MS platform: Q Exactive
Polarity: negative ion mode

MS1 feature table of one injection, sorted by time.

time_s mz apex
713 353.054 5.3e4
713 220.179 4.6e4
713 179.020 4.4e4
714 427.055 1.4e5
714 393.049 1.0e5
715 819.172 7.9e4
715 247.008 7.6e4
715 82.030 5.7e4
716 304.000 1.9e5
716 306.067 2.5e5
716 312.008 2.0e5
716 337.042 1.5e5
716 416.945 1.0e5
716 318.993 6.8e4
716 843.161 5.7e4
716 863.136 5.5e4
716 611.097 5.4e4
716 88.041 5.0e4
716 339.970 4.8e4
716 524.000 4.5e4
716 308.575 4.5e4
716 129.039 4.3e4
718 633.132 4.0e5
718 166.976 1.1e5
718 88.965 1.1e5
718 426.023 8.1e4
718 668.070 7.8e4
718 158.010 4.7e4
718 175.017 4.6e4
718 304.061 4.5e4
718 418.961 4.5e4
718 610.118 4.5e4
719 669.063 1.2e5
719 616.154 7.8e4
719 338.967 3.7e5
719 221.939 1.6e5
719 322.972 1.5e5
719 588.077 1.3e5
719 134.988 8.2e4
719 340.983 7.2e4
